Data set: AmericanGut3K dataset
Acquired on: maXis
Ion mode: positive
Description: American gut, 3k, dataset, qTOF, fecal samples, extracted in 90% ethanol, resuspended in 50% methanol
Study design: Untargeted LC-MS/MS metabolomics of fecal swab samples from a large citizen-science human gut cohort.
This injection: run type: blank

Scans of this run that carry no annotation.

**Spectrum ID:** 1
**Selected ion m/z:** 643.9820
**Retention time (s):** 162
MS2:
185.0544  28 | 236.9662  24 | 247.9618  25 | 251.9315  26 | 302.9210  23 | 455.9907  29 | 505.9248  27 | 522.0075  37
522.9935  24 | 543.7421  25 | 601.8517  28 | 602.0314  100 | 621.0900  24 | 641.9990  45

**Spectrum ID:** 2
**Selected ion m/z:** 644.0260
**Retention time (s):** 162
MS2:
164.9609  15 | 175.1466  19 | 254.9392  17 | 263.0602  22 | 274.9453  19 | 308.9981  16 | 348.0161  20 | 492.9137  17
578.3931  18 | 602.0208  72 | 624.1898  19 | 638.8918  16 | 641.0091  100 | 641.5017  18

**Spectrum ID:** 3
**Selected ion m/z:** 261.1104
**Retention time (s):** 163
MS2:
115.9992  38 | 147.1165  47 | 229.0325  100 | 243.0012  40 | 250.9745  66 | 257.0435  64

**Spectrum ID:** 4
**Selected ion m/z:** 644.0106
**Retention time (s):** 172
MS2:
204.9682  7 | 212.9720  7 | 243.8670  7 | 305.0317  9 | 329.0021  8 | 379.0495  9 | 537.9973  8 | 582.0230  14
602.0207  16 | 603.0200  11 | 603.0728  8 | 641.0035  35 | 642.0226  13 | 644.0071  100

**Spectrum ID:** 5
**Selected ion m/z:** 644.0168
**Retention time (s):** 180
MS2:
167.9619  10 | 172.9346  7 | 186.9621  7 | 364.9449  10 | 433.1595  9 | 466.8044  8 | 494.9603  8 | 599.9390  10
602.0140  34 | 603.0200  20 | 617.9641  10 | 641.0063  36 | 641.4191  10 | 644.0093  100

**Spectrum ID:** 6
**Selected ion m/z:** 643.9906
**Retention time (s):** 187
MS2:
186.9100  69 | 199.0795  100 | 269.9391  58 | 321.2156  65 | 369.0271  60 | 395.9661  56 | 437.9843  50 | 533.7127  63
542.0081  62 | 567.6198  50 | 583.0196  54 | 600.2788  60 | 602.0157  90 | 640.9968  98

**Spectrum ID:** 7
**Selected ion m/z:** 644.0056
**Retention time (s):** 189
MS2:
212.1439  6 | 354.9924  4 | 365.1010  5 | 393.1266  5 | 498.0029  5 | 521.8834  5 | 548.8356  4 | 549.5728  5
572.0947  4 | 582.0208  4 | 602.0253  11 | 613.6883  5 | 641.0062  35 | 644.0094  100

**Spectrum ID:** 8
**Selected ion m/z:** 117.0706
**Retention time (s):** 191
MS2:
115.0530  100 | 117.0721  73

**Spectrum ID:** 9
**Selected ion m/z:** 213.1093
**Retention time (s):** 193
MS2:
84.9590  4 | 121.1014  6 | 123.1115  4 | 131.9302  11 | 149.9374  5 | 156.0949  7 | 177.1097  5 | 195.1299  18
213.1098  100

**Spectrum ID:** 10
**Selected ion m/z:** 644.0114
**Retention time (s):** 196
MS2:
135.9966  11 | 157.0996  14 | 212.8818  10 | 310.0267  11 | 345.0101  10 | 353.9583  14 | 438.1958  12 | 467.9636  10
522.4594  10 | 602.0214  27 | 603.0044  10 | 641.0004  28 | 641.5098  25 | 644.0099  100

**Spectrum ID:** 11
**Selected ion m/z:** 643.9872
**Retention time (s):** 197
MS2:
101.0619  29 | 128.0799  41 | 248.9745  35 | 365.0626  35 | 461.8403  29 | 496.0388  41 | 540.0364  31 | 584.5552  40
595.3181  30 | 602.0125  88 | 640.3190  30 | 641.0045  100 | 641.5060  54 | 642.0162  54

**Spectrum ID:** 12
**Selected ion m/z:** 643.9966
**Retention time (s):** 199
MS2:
201.0881  24 | 214.9039  31 | 270.9899  43 | 287.9569  32 | 289.9442  24 | 382.9325  26 | 456.0024  31 | 552.3677  31
580.3792  23 | 582.0327  26 | 602.0160  84 | 603.9755  30 | 640.9994  100 | 641.5135  67

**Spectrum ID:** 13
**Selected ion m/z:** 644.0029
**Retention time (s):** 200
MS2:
151.0756  5 | 213.0254  5 | 237.1269  6 | 297.0678  6 | 307.6961  7 | 372.2096  7 | 415.9743  6 | 490.5046  6
579.9551  5 | 602.0162  7 | 603.4899  7 | 641.0029  43 | 641.5088  10 | 644.0109  100

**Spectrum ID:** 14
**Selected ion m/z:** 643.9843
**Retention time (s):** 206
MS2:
123.0776  19 | 135.9153  22 | 153.1292  21 | 186.9600  31 | 332.2006  25 | 349.0575  24 | 357.2409  34 | 367.2293  24
389.6560  19 | 450.4008  27 | 455.0053  21 | 573.9470  22 | 600.0561  19 | 640.9940  100

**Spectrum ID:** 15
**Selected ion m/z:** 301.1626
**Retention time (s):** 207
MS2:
81.0694  10 | 83.0527  9 | 127.1100  11 | 143.0854  8 | 194.9454  15 | 215.9630  10 | 231.0260  10 | 234.8352  10
245.2184  9 | 255.1607  8 | 261.0398  8 | 280.9089  10 | 285.1294  8 | 301.1620  100

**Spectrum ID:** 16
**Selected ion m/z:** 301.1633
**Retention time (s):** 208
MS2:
128.0574  10 | 133.0645  10 | 136.0755  9 | 182.0987  9 | 194.8832  8 | 197.9579  8 | 219.9419  10 | 244.1435  7
250.8923  14 | 261.0323  8 | 278.9233  8 | 279.1656  8 | 299.1947  12 | 301.1614  100

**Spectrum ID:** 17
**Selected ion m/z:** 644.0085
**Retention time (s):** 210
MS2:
85.0287  10 | 166.0328  9 | 455.9870  18 | 461.0513  10 | 499.7769  10 | 510.8121  9 | 562.0098  10 | 580.5912  9
582.0078  10 | 602.0189  32 | 604.8704  15 | 630.1188  9 | 641.0071  22 | 644.0086  100

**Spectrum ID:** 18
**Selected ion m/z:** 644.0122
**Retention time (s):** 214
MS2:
87.0423  10 | 190.9839  10 | 219.1422  10 | 244.9267  10 | 254.9247  12 | 273.1650  11 | 355.0473  16 | 443.0029  10
521.1018  11 | 571.0100  10 | 597.4235  13 | 602.0208  20 | 641.0024  11 | 644.0113  100

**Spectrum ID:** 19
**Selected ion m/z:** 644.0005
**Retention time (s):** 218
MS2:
81.0349  39 | 95.0898  40 | 136.9137  30 | 170.1085  37 | 213.0204  34 | 236.8350  30 | 317.0651  37 | 330.9962  36
380.9919  32 | 394.2095  37 | 441.6777  31 | 485.9792  35 | 581.9823  31 | 602.0358  100

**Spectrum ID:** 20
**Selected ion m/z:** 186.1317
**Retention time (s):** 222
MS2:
77.0065  8 | 79.0225  8 | 93.0371  8 | 119.9736  9 | 127.0911  14 | 128.0995  7 | 145.1055  31 | 163.1159  100
163.9427  14 | 164.1186  11 | 164.9933  7 | 179.9820  7 | 181.1265  23 | 186.1296  56

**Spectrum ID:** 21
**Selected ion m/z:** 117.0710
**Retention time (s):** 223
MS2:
82.1654  13 | 115.0520  47 | 117.0707  100

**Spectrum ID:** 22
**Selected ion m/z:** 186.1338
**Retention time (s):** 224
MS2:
76.9966  9 | 89.0398  8 | 93.0447  10 | 99.0600  9 | 127.0895  21 | 143.9984  7 | 145.0336  9 | 145.1080  36
157.1023  7 | 158.9947  8 | 161.0964  7 | 163.1150  100 | 164.1170  12 | 181.1255  62

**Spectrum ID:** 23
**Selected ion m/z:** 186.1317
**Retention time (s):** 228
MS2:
75.0219  8 | 100.0602  8 | 115.0566  5 | 127.0977  16 | 135.0824  6 | 143.9581  5 | 145.1037  24 | 163.1157  100
164.1247  9 | 168.9438  6 | 181.0337  7 | 181.1285  16 | 182.1324  11

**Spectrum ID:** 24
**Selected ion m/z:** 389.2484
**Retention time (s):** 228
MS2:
201.1045  5 | 208.9051  7 | 211.9295  5 | 227.9299  5 | 228.9064  5 | 309.2779  4 | 334.1543  5 | 362.9478  8
371.1648  6 | 371.2356  5 | 381.2126  7 | 387.1856  7 | 387.2385  27 | 389.2520  100

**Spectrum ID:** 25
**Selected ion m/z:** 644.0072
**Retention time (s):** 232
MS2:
109.0648  8 | 145.0663  6 | 145.0865  6 | 354.8543  6 | 417.2591  8 | 417.7539  7 | 428.2399  7 | 449.5189  8
507.3349  7 | 580.5811  7 | 602.0367  18 | 640.9998  12 | 641.5081  11 | 644.0140  100

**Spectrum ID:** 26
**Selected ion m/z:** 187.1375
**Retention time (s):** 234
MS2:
89.0407  8 | 109.0542  6 | 115.0564  7 | 121.0654  6 | 127.0963  7 | 129.0639  7 | 145.1029  18 | 147.0995  6
163.1161  100 | 163.9389  12 | 164.1179  8 | 172.9717  6 | 179.0284  5 | 181.1265  8

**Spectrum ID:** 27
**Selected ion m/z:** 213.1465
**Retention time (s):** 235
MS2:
81.0690  10 | 125.9893  7 | 129.9285  11 | 131.9284  10 | 132.8841  7 | 188.9749  10 | 195.0968  7 | 195.1231  7
196.0084  6 | 197.1182  12 | 210.9341  7 | 213.1480  100

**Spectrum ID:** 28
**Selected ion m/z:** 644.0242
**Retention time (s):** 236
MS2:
83.0519  48 | 142.0956  47 | 209.1252  80 | 219.0525  70 | 249.1467  62 | 318.0051  52 | 399.7248  65 | 463.2370  55
490.3337  52 | 493.2420  55 | 506.9925  53 | 575.0779  53 | 603.0269  100 | 641.0051  77

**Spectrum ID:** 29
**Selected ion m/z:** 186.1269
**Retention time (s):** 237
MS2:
75.0243  8 | 79.0199  5 | 89.0407  5 | 127.0929  9 | 144.9777  7 | 145.1026  20 | 145.9340  5 | 157.0986  6
163.0816  5 | 163.1142  100 | 164.1177  12 | 179.1124  5 | 181.1261  25 | 186.1281  29

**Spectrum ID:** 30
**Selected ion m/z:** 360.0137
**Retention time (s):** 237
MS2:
132.9630  77 | 157.0835  44 | 208.9384  47 | 238.2713  65 | 245.0383  77 | 246.9171  74 | 248.0882  72 | 251.8479  74
287.0550  40 | 313.2524  51 | 318.9971  63 | 343.1215  63 | 355.0655  100 | 357.2477  81

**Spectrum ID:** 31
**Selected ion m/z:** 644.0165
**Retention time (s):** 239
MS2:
224.8494  12 | 239.1277  10 | 255.8952  10 | 288.9247  13 | 329.1937  11 | 422.9885  11 | 482.7891  14 | 498.7387  11
518.8050  13 | 569.0367  12 | 575.7830  10 | 582.9677  12 | 640.9835  24 | 644.0115  100

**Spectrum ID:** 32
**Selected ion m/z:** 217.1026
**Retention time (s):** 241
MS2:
83.0849  9 | 113.0589  8 | 128.9756  9 | 162.9767  8 | 166.9484  10 | 171.1067  8 | 174.8250  11 | 180.0153  7
182.0541  14 | 194.9403  10 | 195.0182  8 | 205.9879  9 | 214.0072  10 | 217.1030  100

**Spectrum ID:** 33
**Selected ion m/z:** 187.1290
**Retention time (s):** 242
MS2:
75.0259  15 | 99.0620  10 | 107.0530  10 | 127.0948  10 | 128.9462  7 | 136.9522  8 | 145.1034  5 | 162.9430  6
163.1156  100 | 164.1177  17 | 181.1236  13

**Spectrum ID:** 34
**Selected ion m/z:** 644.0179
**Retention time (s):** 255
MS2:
84.0529  8 | 136.9602  11 | 265.9434  8 | 325.2076  10 | 333.2033  9 | 346.7159  9 | 454.2964  13 | 501.0353  9
569.2975  10 | 604.0135  9 | 605.9634  8 | 641.0070  9 | 641.5148  16 | 644.0094  100

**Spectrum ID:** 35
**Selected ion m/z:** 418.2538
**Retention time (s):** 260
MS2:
83.0618  67 | 83.0889  60 | 155.0671  51 | 166.9991  74 | 176.1470  51 | 191.9976  47 | 250.9539  42 | 268.9472  44
275.0872  53 | 371.2433  100 | 377.8676  56 | 381.2161  37 | 383.0670  72 | 418.2530  86

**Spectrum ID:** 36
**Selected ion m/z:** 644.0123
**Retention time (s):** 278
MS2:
210.9283  8 | 271.9676  7 | 289.1727  9 | 304.9370  11 | 308.0983  7 | 309.2012  12 | 333.2123  11 | 341.0577  7
421.2644  9 | 443.9390  7 | 516.0192  8 | 551.9745  7 | 641.0060  11 | 644.0056  100

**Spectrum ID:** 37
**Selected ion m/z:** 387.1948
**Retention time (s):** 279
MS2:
109.0989  10 | 161.1212  8 | 167.0873  8 | 181.0409  7 | 211.0869  9 | 262.9145  8 | 327.2662  8 | 341.1888  10
348.9936  13 | 349.1577  8 | 366.1030  8 | 366.9986  8 | 374.4212  10 | 387.1971  100

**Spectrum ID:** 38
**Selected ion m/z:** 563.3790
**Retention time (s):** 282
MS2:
86.0959  5 | 201.0302  4 | 271.0388  4 | 285.1327  4 | 335.0773  6 | 337.0422  5 | 361.1701  5 | 491.2568  7
502.9301  5 | 519.0436  5 | 521.9828  4 | 548.3251  4 | 559.0550  6 | 563.3753  100

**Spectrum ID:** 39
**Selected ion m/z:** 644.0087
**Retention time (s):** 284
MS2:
149.0243  92 | 171.0862  73 | 282.9869  89 | 289.7882  100 | 289.9850  62 | 308.0790  70 | 373.2529  68 | 384.9308  57
579.8345  62 | 617.9625  57 | 626.3476  57 | 637.8624  76 | 638.5536  62 | 641.4323  78

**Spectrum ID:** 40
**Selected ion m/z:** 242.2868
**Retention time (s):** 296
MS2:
217.0150  7 | 242.2858  100

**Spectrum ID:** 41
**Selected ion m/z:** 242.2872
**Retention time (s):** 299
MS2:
85.1016  12 | 99.1193  5 | 163.1432  7 | 175.0106  6 | 183.0289  7 | 204.0894  7 | 223.0006  9 | 223.1699  8
242.2869  100

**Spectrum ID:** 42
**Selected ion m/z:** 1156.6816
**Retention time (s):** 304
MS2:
184.1708  18 | 212.1627  17 | 407.2198  12 | 415.2459  11 | 425.2520  13 | 470.2716  12 | 538.3151  15 | 557.3478  11
602.3480  11 | 669.4216  12 | 752.4578  15 | 802.4630  14 | 946.5462  13 | 1156.6810  100

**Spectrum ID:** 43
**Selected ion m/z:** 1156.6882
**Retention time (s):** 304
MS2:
232.0895  13 | 273.1387  14 | 274.1387  15 | 299.1596  13 | 425.2623  13 | 440.2464  15 | 443.2518  16 | 538.3036  16
538.3348  17 | 556.3318  22 | 669.4213  27 | 945.5383  14 | 946.5166  18 | 1156.6869  100

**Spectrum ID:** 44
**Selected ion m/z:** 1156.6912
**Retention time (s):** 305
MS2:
173.0826  12 | 212.1597  17 | 327.1623  10 | 352.2002  11 | 415.2505  12 | 425.2439  17 | 443.2560  13 | 538.3301  15
601.3555  10 | 669.4188  20 | 692.9341  10 | 945.5149  10 | 1153.6990  11 | 1156.6921  100

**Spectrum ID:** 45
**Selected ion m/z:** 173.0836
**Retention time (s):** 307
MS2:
125.9647  22 | 131.9250  17 | 132.0016  20 | 145.0659  29 | 148.9801  53 | 149.9415  100 | 150.0070  23 | 154.1237  25

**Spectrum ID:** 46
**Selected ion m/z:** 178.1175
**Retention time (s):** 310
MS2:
91.0537  32 | 119.0478  100 | 149.0216  33

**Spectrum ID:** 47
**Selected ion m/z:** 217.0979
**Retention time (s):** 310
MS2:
163.1451  100 | 177.0052  84 | 187.9278  81 | 198.1807  77

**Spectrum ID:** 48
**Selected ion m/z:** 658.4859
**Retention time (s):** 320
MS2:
101.0929  10 | 117.0904  74 | 175.1320  100 | 176.1414  13 | 178.1366  11 | 233.1707  26 | 291.2114  24 | 313.0442  13
349.2466  11 | 601.0256  10 | 641.8764  10 | 655.3633  12 | 656.8657  9 | 658.4806  10

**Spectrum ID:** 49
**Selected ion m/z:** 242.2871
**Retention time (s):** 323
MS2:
85.1014  100 | 95.0847  26 | 99.1180  26 | 156.0934  29 | 158.9865  35 | 163.1516  41 | 171.9970  29 | 177.9124  41
189.0306  42 | 197.0096  41 | 198.9544  32 | 225.1784  36

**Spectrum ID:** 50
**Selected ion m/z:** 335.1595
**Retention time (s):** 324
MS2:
76.9293  4 | 99.9870  4 | 152.1115  8 | 153.1343  6 | 235.1628  6 | 244.0414  4 | 274.1375  4 | 279.2519  9
289.8885  7 | 311.1223  6 | 331.2078  4 | 333.1624  6 | 333.1991  9 | 335.1624  100

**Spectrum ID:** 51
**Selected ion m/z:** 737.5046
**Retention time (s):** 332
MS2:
184.1189  11 | 190.9500  7 | 209.0966  8 | 210.0303  8 | 294.0164  9 | 376.1509  7 | 414.7181  10 | 450.4385  7
536.3132  10 | 644.7253  9 | 660.2567  19 | 680.9909  8 | 697.0547  9 | 737.5089  100

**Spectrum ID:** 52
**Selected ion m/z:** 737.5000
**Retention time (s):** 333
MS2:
124.0794  6 | 125.1018  6 | 129.1032  6 | 161.0328  6 | 189.0975  5 | 401.8794  6 | 439.1979  5 | 471.0972  7
478.2493  5 | 545.2740  6 | 615.2903  5 | 636.7943  6 | 735.8258  6 | 737.5015  100

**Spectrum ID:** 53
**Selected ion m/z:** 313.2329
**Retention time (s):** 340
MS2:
129.0733  6 | 139.0765  5 | 141.0528  5 | 141.1294  7 | 144.0190  7 | 195.1730  8 | 219.1103  6 | 241.1833  7
251.2260  5 | 272.1622  8 | 289.8120  5 | 292.0200  7 | 293.1897  5 | 313.2315  100

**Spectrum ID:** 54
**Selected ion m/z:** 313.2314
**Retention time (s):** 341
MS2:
131.0644  6 | 137.1389  11 | 224.8791  7 | 231.2005  8 | 235.0633  7 | 251.1246  6 | 267.2272  6 | 283.1650  12
285.8041  5 | 289.1282  8 | 293.2015  9 | 297.2455  6 | 309.3511  6 | 313.2339  100

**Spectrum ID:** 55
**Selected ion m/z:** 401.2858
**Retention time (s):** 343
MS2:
115.9591  13 | 119.0478  7 | 151.9756  7 | 153.9774  6 | 239.0041  6 | 267.9430  9 | 273.9255  5 | 356.9941  14
358.8637  6 | 368.0122  6 | 376.9994  11 | 389.0460  7 | 391.9738  11 | 401.2884  100

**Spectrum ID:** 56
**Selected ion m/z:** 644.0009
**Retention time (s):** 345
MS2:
89.0638  10 | 117.0930  12 | 120.0798  6 | 177.0956  8 | 211.8733  6 | 385.1984  9 | 459.0642  9 | 465.0121  7
592.8157  10 | 618.2188  8 | 619.1878  9 | 622.0522  8 | 642.2875  7 | 644.0073  100

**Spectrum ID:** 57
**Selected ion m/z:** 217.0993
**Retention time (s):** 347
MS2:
113.9624  62 | 151.9403  100 | 200.0470  51

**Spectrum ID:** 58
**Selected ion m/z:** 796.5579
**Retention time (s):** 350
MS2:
119.1013  55 | 148.1222  55 | 151.0792  61 | 197.2062  75 | 198.1282  59 | 251.1573  68 | 334.2192  57 | 454.3138  59
631.5512  100 | 724.4813  57 | 770.9403  68 | 775.0385  64 | 794.4633  73 | 794.9003  55

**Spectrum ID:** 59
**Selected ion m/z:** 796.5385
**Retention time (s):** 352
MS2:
117.0870  4 | 183.0995  4 | 233.1786  6 | 263.1791  7 | 266.9957  6 | 269.1659  5 | 457.9784  4 | 563.8361  4
605.1115  4 | 733.0724  5 | 736.6834  4 | 788.9991  6 | 793.4576  4 | 796.5463  100

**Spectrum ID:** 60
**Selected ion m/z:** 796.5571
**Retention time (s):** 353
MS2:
81.0326  68 | 124.0858  84 | 125.0614  74 | 153.0885  79 | 420.0437  61 | 450.2017  76 | 507.3151  61 | 551.8999  68
709.0428  84 | 717.3585  68 | 729.9434  100 | 761.1779  71 | 792.6143  74 | 795.0523  63

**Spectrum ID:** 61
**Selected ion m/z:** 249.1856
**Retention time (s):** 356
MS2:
124.0847  21 | 125.0896  20 | 136.8479  8 | 153.0699  7 | 155.0884  7 | 155.9766  5 | 193.1185  15 | 228.2816  12
249.1880  100

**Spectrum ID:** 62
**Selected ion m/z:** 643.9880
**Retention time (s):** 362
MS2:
144.9556  100 | 173.0815  69 | 185.0325  77 | 219.1281  69 | 262.0175  74 | 286.3022  71 | 305.1765  100 | 313.2684  83
341.2185  83 | 404.2481  89 | 494.9959  91 | 577.2633  74 | 613.8979  89 | 622.9924  83

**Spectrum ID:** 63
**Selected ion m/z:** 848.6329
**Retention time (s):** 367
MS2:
117.0877  72 | 118.0904  52 | 157.1220  64 | 245.1535  38 | 248.0036  43 | 292.2209  46 | 373.7137  49 | 385.1336  38
474.0344  41 | 632.3773  49 | 666.2377  79 | 763.4326  39 | 834.4269  51 | 848.6386  100

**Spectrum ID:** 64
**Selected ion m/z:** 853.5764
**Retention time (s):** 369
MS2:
81.0313  68 | 110.0645  61 | 143.0798  85 | 209.1300  85 | 259.0157  73 | 299.9482  56 | 301.8546  54 | 397.1665  78
467.2036  54 | 538.3179  59 | 576.1672  76 | 708.4005  66 | 738.5208  100 | 849.9684  61

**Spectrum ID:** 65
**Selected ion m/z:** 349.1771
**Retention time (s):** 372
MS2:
187.0355  6 | 249.1120  4 | 279.8851  4 | 286.1516  4 | 308.8719  7 | 319.1381  5 | 330.7964  4 | 347.1388  6
347.2251  3 | 349.1779  100

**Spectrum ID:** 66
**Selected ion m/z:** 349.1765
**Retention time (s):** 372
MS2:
82.9421  5 | 120.0847  12 | 225.0286  5 | 227.1960  6 | 240.1166  5 | 252.1592  6 | 294.7866  7 | 347.1257  4
349.1773  100

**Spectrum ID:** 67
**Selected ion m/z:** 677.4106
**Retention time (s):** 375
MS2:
115.0738  8 | 184.0751  10 | 342.3337  7 | 356.1430  7 | 358.2759  6 | 433.0952  6 | 591.3768  7 | 609.3402  8
631.3917  10 | 638.5366  6 | 674.4948  9 | 674.5669  10 | 675.5600  6 | 677.4030  100

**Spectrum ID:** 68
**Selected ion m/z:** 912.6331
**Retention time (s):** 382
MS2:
140.0646  8 | 182.1056  10 | 209.0105  9 | 325.2727  13 | 342.0730  10 | 366.1832  8 | 397.2338  12 | 460.9288  9
561.3108  9 | 603.3878  14 | 837.2930  8 | 906.0057  8 | 909.6912  8 | 912.6393  100

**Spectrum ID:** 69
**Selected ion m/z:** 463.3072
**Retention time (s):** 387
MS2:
125.0630  10 | 152.9060  7 | 175.1329  11 | 212.9895  9 | 299.0565  7 | 301.0568  6 | 424.1967  12 | 444.3730  5
461.2690  9 | 463.3037  100

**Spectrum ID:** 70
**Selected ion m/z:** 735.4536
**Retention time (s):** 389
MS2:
115.9572  6 | 199.9146  8 | 210.0273  9 | 218.9154  9 | 263.0114  7 | 458.2974  11 | 520.2449  9 | 614.9741  6
630.3260  9 | 632.1328  7 | 689.4141  8 | 733.0129  7 | 733.3463  9 | 735.4493  100

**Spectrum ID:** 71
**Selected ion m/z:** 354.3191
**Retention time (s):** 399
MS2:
77.0055  10 | 131.0874  18 | 135.0865  9 | 147.0870  15 | 149.0966  9 | 161.0983  14 | 263.2130  11 | 295.2801  8
313.2972  34 | 322.7618  11 | 331.3029  100 | 332.2889  14 | 332.3085  14 | 354.3242  39

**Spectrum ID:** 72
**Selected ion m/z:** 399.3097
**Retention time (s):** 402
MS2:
86.0949  7 | 112.0154  8 | 125.0192  7 | 264.2747  6 | 313.0543  4 | 333.2151  6 | 335.2939  6 | 354.9679  6
357.0027  10 | 376.9148  7 | 399.3104  100

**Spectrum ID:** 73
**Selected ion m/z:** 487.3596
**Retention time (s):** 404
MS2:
194.1068  5 | 233.1758  6 | 311.2507  7 | 321.1973  5 | 374.9222  9 | 422.9207  4 | 464.8514  8 | 484.5251  5
487.3665  100

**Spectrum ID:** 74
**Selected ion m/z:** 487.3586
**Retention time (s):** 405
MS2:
102.0566  4 | 134.0863  5 | 167.0310  3 | 281.1422  5 | 285.7421  17 | 358.2280  4 | 363.1507  2 | 430.0467  4
449.1215  3 | 450.9103  3 | 467.7592  3 | 485.3093  3 | 487.3596  100

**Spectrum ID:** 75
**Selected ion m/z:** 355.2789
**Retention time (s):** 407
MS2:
96.0166  6 | 99.0603  6 | 127.0921  10 | 131.0877  7 | 147.0832  9 | 226.2575  9 | 234.9313  8 | 295.2797  19
309.8466  8 | 313.2941  16 | 314.3053  8 | 331.3026  29 | 350.3238  6 | 355.2812  100

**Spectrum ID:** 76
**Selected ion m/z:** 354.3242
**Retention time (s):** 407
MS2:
95.0500  14 | 111.0580  17 | 147.0971  25 | 271.1645  13 | 284.1322  13 | 313.2897  52 | 314.2880  21 | 323.8869  17
328.8547  12 | 331.3042  100 | 332.3126  17 | 333.3040  17 | 352.3251  22 | 354.3192  99

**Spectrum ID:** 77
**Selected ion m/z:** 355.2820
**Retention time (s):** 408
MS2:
75.0267  6 | 79.0199  14 | 113.0774  6 | 117.0734  14 | 123.1182  5 | 131.0905  7 | 173.2176  6 | 208.0787  8
295.0996  7 | 314.2977  10 | 315.2944  6 | 331.3071  55 | 332.3029  14 | 355.2794  100

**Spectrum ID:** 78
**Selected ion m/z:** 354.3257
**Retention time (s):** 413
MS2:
77.0008  13 | 93.0299  9 | 102.0456  13 | 114.0775  8 | 135.0836  10 | 146.1064  9 | 171.0366  12 | 263.1954  12
289.0978  11 | 313.2889  20 | 331.3044  100 | 332.3057  65 | 349.3159  32 | 352.3739  14

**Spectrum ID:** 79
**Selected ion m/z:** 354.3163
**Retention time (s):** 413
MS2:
75.0276  18 | 85.0466  18 | 95.0135  17 | 127.0936  21 | 147.0851  16 | 153.1618  16 | 203.1381  18 | 313.2937  31
331.2999  100 | 332.3124  33 | 335.0476  17 | 349.3198  16 | 350.3339  21 | 354.3191  100

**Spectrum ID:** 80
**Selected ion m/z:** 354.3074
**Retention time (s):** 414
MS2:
77.0044  11 | 99.0613  7 | 117.0759  19 | 131.0919  10 | 135.0799  8 | 145.1005  8 | 185.1353  8 | 259.9556  8
278.1191  8 | 297.2757  8 | 313.2967  22 | 314.3217  8 | 331.2991  100 | 332.3047  23

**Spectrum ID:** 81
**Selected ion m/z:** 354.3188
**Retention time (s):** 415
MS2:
75.0258  20 | 77.0038  24 | 89.0558  9 | 93.0361  9 | 113.0639  10 | 147.0856  14 | 149.0892  10 | 273.2291  12
313.2893  21 | 331.3036  100 | 331.8748  11 | 332.3029  14 | 333.3102  27 | 354.3207  59

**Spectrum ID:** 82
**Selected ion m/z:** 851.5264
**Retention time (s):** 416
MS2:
87.0455  5 | 103.1235  5 | 167.9830  9 | 203.1290  5 | 313.2775  6 | 326.2188  6 | 404.7570  5 | 494.4453  5
579.2460  6 | 606.3741  7 | 722.3145  11 | 847.5312  7 | 847.6047  5 | 851.5347  100

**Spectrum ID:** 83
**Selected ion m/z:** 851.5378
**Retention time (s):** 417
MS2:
87.0446  6 | 128.9559  6 | 213.0623  7 | 285.1357  6 | 285.2453  6 | 445.3323  6 | 540.7672  8 | 665.1407  7
805.5425  11 | 847.6051  10 | 848.3048  9 | 848.5799  13 | 850.0099  6 | 851.5347  100

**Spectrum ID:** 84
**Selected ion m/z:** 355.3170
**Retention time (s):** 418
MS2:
75.0251  16 | 77.0056  21 | 91.0562  42 | 95.0150  15 | 97.0445  30 | 131.0905  17 | 212.1093  17 | 239.2175  17
272.2466  24 | 281.3021  19 | 313.2997  62 | 331.3034  100 | 332.3053  48 | 349.3063  36

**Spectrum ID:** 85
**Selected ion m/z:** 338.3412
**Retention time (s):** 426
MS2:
83.0843  25 | 109.0959  7 | 128.1083  9 | 149.1300  9 | 153.1332  9 | 226.2172  6 | 259.9064  9 | 297.1628  7
303.2966  7 | 319.2429  10 | 321.3210  7 | 327.7794  10 | 336.3107  15 | 338.3437  100

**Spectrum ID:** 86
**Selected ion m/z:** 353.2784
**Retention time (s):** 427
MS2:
77.0074  23 | 85.1037  11 | 95.0192  19 | 111.1174  10 | 117.0766  20 | 123.1146  10 | 129.0757  14 | 147.0703  10
147.0877  17 | 203.1567  16 | 313.2916  13 | 331.3016  100 | 338.3496  10 | 349.3231  12

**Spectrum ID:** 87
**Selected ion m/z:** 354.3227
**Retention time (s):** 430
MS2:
95.0139  10 | 114.0941  7 | 117.0782  7 | 131.0903  7 | 137.1390  9 | 212.1972  6 | 313.2964  19 | 314.3089  7
331.3039  100 | 332.3041  26 | 338.3415  21 | 339.3430  12 | 349.3057  11 | 354.3196  50

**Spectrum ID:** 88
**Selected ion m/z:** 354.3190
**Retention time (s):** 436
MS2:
75.0267  18 | 77.0045  14 | 97.0331  8 | 101.0409  22 | 125.1331  13 | 163.0698  11 | 257.2239  9 | 272.9682  12
313.2943  14 | 331.3007  100 | 332.3063  16 | 348.8596  10 | 349.3093  10 | 354.3191  36

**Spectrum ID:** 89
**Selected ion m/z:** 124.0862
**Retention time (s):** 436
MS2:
124.0399  23 | 124.0859  100

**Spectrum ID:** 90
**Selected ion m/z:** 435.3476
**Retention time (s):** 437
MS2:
98.9836  100 | 102.1291  11 | 128.0587  9 | 166.0894  8 | 213.9901  6 | 244.8367  7 | 269.1062  5 | 326.2331  6
332.7544  7 | 385.0382  13 | 410.2963  5 | 418.3439  4

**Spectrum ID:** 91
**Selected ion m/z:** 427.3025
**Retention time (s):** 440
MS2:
190.9006  7 | 275.1206  6 | 346.2187  4 | 384.7567  5 | 402.8329  5 | 411.2677  6 | 414.2740  10 | 425.0564  6
425.2416  6 | 425.3401  5 | 427.3064  100
